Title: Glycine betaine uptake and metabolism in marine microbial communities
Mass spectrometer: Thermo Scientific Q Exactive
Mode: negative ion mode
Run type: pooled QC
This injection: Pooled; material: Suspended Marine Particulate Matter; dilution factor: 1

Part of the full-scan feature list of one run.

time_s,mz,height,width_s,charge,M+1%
5,98.0236,8.2e5,4,-,-
5,69.0082,6.6e5,4,-,-
5,72.9919,6.0e5,5,-,-
5,96.0079,5.7e5,5,-,-
5,87.0076,4.9e5,11,-,-
5,115.0026,4.6e5,10,-,-
5,74.0235,3.3e5,10,-,-
5,100.0029,2.4e5,9,-,-
5,73.0157,2.3e5,5,-,-
5,169.0512,2.1e5,6,-,-
5,112.9845,2.1e5,24,-,-
5,101.0233,1.8e5,8,-,-
5,228.1156,6.8e4,3,-,-
7,96.9686,3.2e5,15,-,-
7,88.0028,2.5e5,15,-,-
9,146.9650,2.3e5,7,-,-
9,87.0188,1.8e5,9,-,-
9,154.0866,1.5e5,29,-,-
10,249.9703,3.2e5,53,-,-
10,60.9783,2.3e5,11,-,-
10,213.0888,2.3e5,17,-,-
11,112.9981,3.7e5,11,-,-
11,138.9095,2.3e5,32,-,-
12,117.0182,5.6e5,10,-,-
12,84.0079,2.8e5,14,-,-
12,256.8465,1.7e5,12,-,-
13,72.0079,5.8e5,32,-,-
13,215.0737,4.3e5,5,-,-
13,115.0754,3.6e5,43,-,-
13,200.0937,2.3e5,18,-,-
13,283.6374,1.2e5,22,-,-
14,171.0669,8.6e5,6,-,-
14,118.0400,8.6e5,4,-,-
14,136.0506,7.2e5,9,-,-
14,163.0617,7.2e5,6,-,-
14,147.0667,7.1e5,6,-,-
14,148.0507,7.0e5,10,-,-
14,123.0554,6.4e5,10,-,-
14,186.0780,6.2e5,6,-,-
14,210.0591,6.0e5,15,-,-
14,134.0350,5.4e5,6,-,-
14,150.0665,5.2e5,9,-,-
14,124.0506,4.7e5,10,-,-
14,177.0776,4.7e5,5,-,-
14,144.0559,4.6e5,11,-,-
14,162.0778,3.3e5,13,-,-
14,225.0893,3.1e5,10,-,-
14,161.0825,3.1e5,8,-,-
14,93.0082,2.9e5,11,-,-
14,119.0605,2.8e5,7,-,-
14,133.0398,2.4e5,9,-,-
14,228.1015,2.2e5,8,-,-
14,128.0343,1.9e5,21,-,-
14,141.0005,1.9e5,29,-,-
14,188.0935,1.6e5,18,-,-
15,81.0446,7.6e5,9,-,-
15,100.0393,5.2e5,52,-,-
15,173.0826,4.2e5,6,-,-
15,162.0666,4.0e5,6,-,-
15,96.0556,3.5e5,11,-,-
15,123.0665,3.0e5,8,-,-
15,191.0934,2.0e5,16,-,-
15,158.0464,2.0e5,7,-,-
15,165.0775,1.6e5,8,-,-
15,148.0620,1.4e5,9,-,-
15,95.0603,1.1e5,11,-,-
16,135.0667,2.8e5,13,-,-
16,161.0460,2.3e5,9,-,-
16,227.1047,1.1e5,6,-,-
17,185.0827,3.1e5,8,-,-
17,201.0777,1.6e5,8,-,-
18,244.8749,1.5e5,23,-,-
18,100.0030,1.0e5,5,-,-
19,61.0269,3.0e5,17,-,-
19,228.0972,2.1e5,5,-,-
19,87.0188,1.5e5,12,-,-
19,115.0390,1.2e5,24,-,-
20,111.0553,5.3e5,11,-,-
20,107.0371,1.7e5,16,-,-
22,178.9023,1.9e5,24,-,-
22,195.9053,1.0e5,9,-,-
23,73.0283,6.4e5,28,-,-
23,91.0209,3.5e5,51,-,-
23,162.9593,1.1e5,9,-,-
23,76.9688,1.6e5,20,-,-
23,92.0494,1.5e5,24,-,-
24,158.0075,5.1e5,170,-,-
25,194.9054,5.7e5,49,-,-
26,249.9768,8.6e5,443,-,-
26,227.2016,1.6e5,65,-,-
27,108.0192,3.3e5,19,-,-
27,228.0894,2.5e5,20,-,-
27,187.0620,2.3e5,5,-,-
28,136.0507,6.7e5,8,-,-
28,175.0620,4.9e5,7,-,-
29,157.0512,8.8e5,6,-,-
29,147.0668,7.8e5,6,-,-
29,186.0780,7.4e5,6,-,-
29,90.0086,4.6e5,8,-,-
29,173.0826,4.6e5,8,-,-
29,198.0781,4.5e5,7,-,-
29,146.0715,4.1e5,8,-,-
29,121.0397,2.5e5,4,-,-
29,188.0933,2.2e5,5,-,-
29,165.0775,1.9e5,9,-,-
29,228.0843,1.9e5,8,-,-
29,160.0621,1.6e5,5,-,-
29,119.0241,1.6e5,10,-,-
29,122.9665,1.4e5,7,-,-
30,311.1691,1.7e5,19,-,-
31,60.8695,6.2e5,16,-,-
31,60.9665,5.5e5,5,-,-
34,188.9388,1.5e5,4,-,-
34,146.0350,1.3e5,6,-,-
35,90.9702,1.4e5,7,-,-
35,102.0549,8.5e4,8,-,-
36,138.0188,1.8e5,10,-,-
37,90.0086,4.4e5,7,-,-
37,122.9665,1.0e5,9,-,-
38,111.0553,4.7e5,10,-,-
38,99.0189,4.7e5,5,-,-
38,138.0663,4.0e5,17,-,-
38,108.0556,2.5e5,19,-,-
38,228.0804,1.8e5,7,-,-
38,183.0669,1.5e5,10,-,-
38,113.0346,1.4e5,9,-,-
38,100.0029,1.2e5,19,-,-
39,163.0618,7.4e5,6,-,-
39,177.0775,4.1e5,6,-,-
39,172.0622,3.3e5,5,-,-
39,162.0666,3.3e5,12,-,-
39,134.0714,2.6e5,8,-,-
39,161.0826,2.2e5,8,-,-
39,161.0461,2.2e5,8,-,-
39,213.0884,2.2e5,9,-,-
39,174.0778,2.2e5,7,-,-
39,187.0620,2.0e5,9,-,-
39,225.0893,1.9e5,10,-,-
39,135.0555,1.7e5,10,-,-
39,160.0509,1.4e5,7,-,-
39,188.0932,1.2e5,9,-,-
41,60.9788,3.0e5,38,-,-
41,190.0729,1.4e5,10,-,-
42,65.9972,2.7e5,14,-,-
42,74.0235,1.8e5,17,-,-
42,173.0462,1.2e5,10,-,-
43,228.0747,1.9e5,7,-,-
44,108.0192,3.3e5,8,-,-
44,82.9598,1.0e5,6,-,-
45,60.8695,6.5e5,20,-,-
45,60.9736,1.5e5,20,-,-
45,128.0343,1.2e5,11,-,-
46,111.0189,1.4e5,11,-,-
46,112.9846,1.1e5,4,-,-
46,325.1847,1.0e5,9,-,-
47,61.0100,2.5e5,10,-,-
47,178.9024,1.8e5,16,-,-
48,141.0005,1.4e5,20,-,-
50,228.0694,1.9e5,10,-,-
50,283.6372,9.4e4,7,-,-
51,171.0668,5.6e5,6,-,-
51,118.0400,5.6e5,5,-,-
51,90.0086,5.5e5,8,-,-
51,61.0359,3.4e5,20,-,-
51,144.0558,2.2e5,5,-,-
51,96.0556,1.8e5,6,-,-
51,187.0620,1.6e5,8,-,-
51,133.0397,1.3e5,8,-,-
51,96.9687,1.2e5,7,-,-
52,157.0150,6.5e5,394,-,-
53,137.9396,1.4e5,46,-,-
54,60.9782,2.4e5,12,-,-
54,195.9053,1.1e5,5,-,-
57,95.9790,9.5e4,9,-,-
58,138.0188,1.7e5,27,-,-
58,122.9665,1.3e5,23,-,-
59,148.0508,8.9e5,4,-,-
59,82.0286,8.0e5,4,-,-
59,68.0130,7.4e5,4,-,-
59,81.0446,6.7e5,4,-,-
59,111.0553,6.1e5,4,-,-
59,95.0239,4.0e5,6,-,-
59,65.9972,2.8e5,12,-,-
59,121.0397,2.3e5,9,-,-
60,157.0512,8.7e5,8,-,-
60,136.0506,8.5e5,4,-,-
60,159.0669,8.4e5,5,-,-
60,163.0618,7.4e5,4,-,-
60,186.0780,7.3e5,4,-,-
60,134.0351,7.0e5,4,-,-
60,123.0553,6.5e5,5,-,-
60,172.0622,5.6e5,3,-,-
60,162.0666,5.5e5,3,-,-
60,173.0826,5.3e5,7,-,-
60,150.0664,5.2e5,4,-,-
60,144.0558,5.0e5,4,-,-
60,122.0349,5.0e5,5,-,-
60,146.0715,4.9e5,5,-,-
60,124.0507,4.9e5,5,-,-
60,198.0781,4.7e5,3,-,-
60,177.0775,4.6e5,5,-,-
60,189.0776,4.3e5,4,-,-
60,162.0778,3.4e5,4,-,-
60,119.0604,3.3e5,3,-,-
60,138.0663,3.3e5,8,-,-
60,96.0556,3.2e5,4,-,-
60,135.0667,3.0e5,6,-,-
60,190.0730,2.8e5,4,-,-
60,161.0461,2.6e5,5,-,-
60,228.0618,1.9e5,16,-,-
60,203.0935,1.8e5,6,-,-
60,244.8747,1.1e5,12,-,-
61,60.8695,5.4e5,7,-,-
61,157.0115,1.5e5,17,-,-
61,128.0343,1.1e5,8,-,-
62,61.0174,5.0e5,28,-,-
62,96.9589,1.4e5,11,-,-
62,87.0188,1.1e5,25,-,-
63,336.3278,1.4e5,8,-,-
63,239.1401,1.3e5,34,-,-
64,171.0669,8.6e5,4,-,-
64,118.0400,8.1e5,4,-,-
64,133.0510,8.1e5,9,-,-
64,121.0509,8.1e5,4,-,-
64,159.0667,5.0e5,3,-,-
64,281.2487,1.3e5,14,-,-
68,164.0346,2.0e5,79,-,-
68,154.0865,1.4e5,15,-,-
69,131.0353,5.6e5,3,-,-
69,111.0189,9.2e4,9,-,-
70,145.0511,8.3e5,5,-,-
70,105.0447,6.8e5,4,-,-
70,120.0557,6.5e5,6,-,-
70,150.0665,4.2e5,5,-,-
71,63.9995,1.8e5,7,-,-
73,65.9972,3.6e5,14,-,-
73,61.9981,2.1e5,7,-,-
75,162.9593,2.3e5,42,-,-
75,228.0535,2.1e5,13,-,-
77,95.9790,9.4e4,9,-,-
78,228.9318,2.3e5,25,-,-
78,108.0556,1.9e5,7,-,-
78,74.0235,1.4e5,11,-,-
78,178.9024,1.4e5,9,-,-
79,228.0499,2.6e5,15,-,-
79,92.0494,1.6e5,59,-,-
79,60.8695,6.4e5,20,-,-
79,125.0346,1.3e5,15,-,-
79,102.0549,1.0e5,16,-,-
81,61.0360,3.1e5,13,-,-
81,76.9868,2.7e5,5,-,-
81,135.0666,1.6e5,7,-,-
81,325.1845,1.2e5,9,-,-
81,100.0029,1.1e5,7,-,-
82,145.0511,7.6e5,9,-,-
82,92.0242,7.1e5,9,-,-
82,163.0618,5.2e5,4,-,-
82,175.0619,2.6e5,7,-,-
82,213.0886,2.3e5,12,-,-
82,162.0666,2.2e5,9,-,-
82,96.0556,1.9e5,8,-,-
82,93.0083,1.9e5,6,-,-
82,121.0397,1.9e5,8,-,-
82,137.0347,1.5e5,7,-,-
82,111.0189,1.3e5,9,-,-
82,216.0889,1.3e5,7,-,-
83,61.0269,2.9e5,41,-,-
83,76.9688,1.9e5,67,-,-
83,167.0569,1.4e5,13,-,-
84,239.1056,1.3e5,11,-,-
85,116.9334,3.2e5,42,-,-
85,244.8751,1.4e5,8,-,-
85,74.9926,1.1e5,9,-,-
86,61.0044,2.9e5,14,-,-
87,121.0509,8.1e5,4,-,-
87,118.0400,5.8e5,9,-,-
87,198.0781,3.8e5,12,-,-
87,146.0715,2.5e5,17,-,-
87,210.0784,2.0e5,10,-,-
87,184.0622,1.2e5,11,-,-
88,336.3276,1.5e5,14,-,-
89,61.0018,6.7e5,6,-,-
89,141.0005,1.6e5,15,-,-
90,119.0605,1.6e5,16,-,-
91,136.0507,7.7e5,7,-,-
91,148.0508,7.2e5,4,-,-
91,68.0130,7.1e5,6,-,-
91,131.0353,6.8e5,4,-,-
91,82.0287,6.6e5,4,-,-
91,121.0509,6.4e5,3,-,-
91,130.0400,6.3e5,8,-,-
91,157.0512,6.1e5,5,-,-
91,105.0447,6.1e5,9,-,-
91,133.0510,6.0e5,16,-,-
91,111.0553,5.7e5,9,-,-
91,134.0350,5.6e5,8,-,-
91,150.0665,5.2e5,7,-,-
91,99.0189,5.0e5,4,-,-
91,186.0780,4.9e5,18,-,-
91,159.0669,4.8e5,7,-,-
91,95.0240,4.7e5,6,-,-
91,110.0349,4.3e5,4,-,-
91,138.0663,4.1e5,5,-,-
91,96.0556,3.9e5,5,-,-
91,162.0665,3.4e5,5,-,-
91,172.0623,3.2e5,12,-,-
91,173.0826,3.0e5,18,-,-
91,96.0080,2.2e5,12,-,-
91,134.0714,2.2e5,32,-,-
91,200.0938,1.7e5,16,-,-
91,61.0097,1.6e5,20,-,-
91,165.0775,1.1e5,7,-,-
92,60.9732,2.1e5,9,-,-
92,228.0447,2.0e5,14,-,-
94,136.8907,1.2e5,10,-,-
94,87.0188,1.2e5,12,-,-
95,96.9589,1.2e5,11,-,-
97,188.9388,1.9e5,30,-,-
97,122.9665,1.7e5,29,-,-
97,137.9396,1.4e5,30,-,-
98,80.9156,1.1e5,10,-,-
98,100.0029,1.1e5,9,-,-
100,95.9790,1.3e5,8,-,-
101,317.1395,3.6e5,7,-,-
102,61.0174,3.6e5,15,-,-
102,265.1483,3.3e5,6,-,-
102,311.1691,2.2e5,14,-,-
102,325.1845,2.1e5,10,-,-
103,297.1532,1.9e5,7,-,-
103,89.0232,1.1e5,12,-,-
103,213.0892,1.0e5,8,-,-
104,61.9983,2.1e5,13,-,-
106,251.0961,3.7e5,6,-,-
106,209.0672,1.7e5,4,-,-
107,228.0385,2.1e5,34,-,-
107,239.0673,1.1e5,8,-,-
109,61.0167,6.4e5,8,-,-
109,172.0622,2.1e5,11,-,-
109,239.1290,1.8e5,7,-,-
109,241.1447,1.7e5,10,-,-
109,108.0192,1.2e5,10,-,-
111,229.1444,1.9e5,15,-,-
112,118.9915,5.6e5,5,-,-
112,247.1704,5.0e5,7,-,-
112,122.0349,4.4e5,10,-,-
112,110.0349,3.6e5,10,-,-
112,60.9567,3.4e5,38,-,-
112,177.0776,3.3e5,13,-,-
112,227.2016,2.5e5,15,-,-
112,134.0715,2.5e5,9,-,-
112,162.0778,2.4e5,17,-,-
112,65.9972,2.3e5,15,-,-
112,149.0460,2.1e5,11,-,-
112,277.1451,1.4e5,8,-,-
113,221.1545,2.5e5,6,-,-
113,236.1054,1.7e5,7,-,-
113,215.1650,1.4e5,9,-,-
114,245.9359,7.2e5,10,-,-
114,201.1493,2.2e5,7,-,-
114,102.0549,1.3e5,6,-,-
115,165.9784,4.3e5,9,-,-
116,92.0494,2.1e5,26,-,-
116,60.9734,1.5e5,22,-,-
116,281.2487,8.8e4,11,-,-
117,305.1763,2.3e5,8,-,-
117,117.0184,2.0e5,24,-,-
117,60.9756,1.4e5,11,-,-
118,187.1334,5.3e5,7,-,-
118,185.1541,4.1e5,8,-,-
118,401.0880,2.4e5,4,-,-
119,217.1443,1.5e5,13,-,-
120,209.1543,2.5e5,6,-,-
120,61.0099,2.0e5,8,-,-
120,239.0595,1.3e5,5,-,-
121,253.1447,3.7e5,8,-,-
121,141.0005,2.1e5,12,-,-
121,211.1335,1.3e5,9,-,-
121,154.0865,1.2e5,27,-,-
121,146.9651,1.1e5,29,-,-
122,283.6373,1.5e5,9,-,-
123,107.0433,8.6e5,7,-,-
123,130.0401,7.7e5,13,-,-
123,120.0556,7.7e5,9,-,-
123,133.0510,7.1e5,13,-,-
123,118.0400,7.0e5,7,-,-
123,131.0353,6.5e5,11,-,-
123,175.0619,4.2e5,7,-,-
123,150.0664,4.2e5,5,-,-
123,198.0782,3.8e5,7,-,-
123,90.0086,3.6e5,6,-,-
123,99.0189,3.5e5,8,-,-
123,61.0044,3.3e5,19,-,-
123,93.0082,2.5e5,8,-,-
123,119.0604,1.9e5,9,-,-
123,133.0591,1.6e5,9,-,-
123,213.1494,1.5e5,12,-,-
123,133.0397,1.3e5,6,-,-
123,214.0795,3.4e5,8,-,-
123,67.0290,2.6e5,7,-,-
124,61.0272,3.1e5,28,-,-
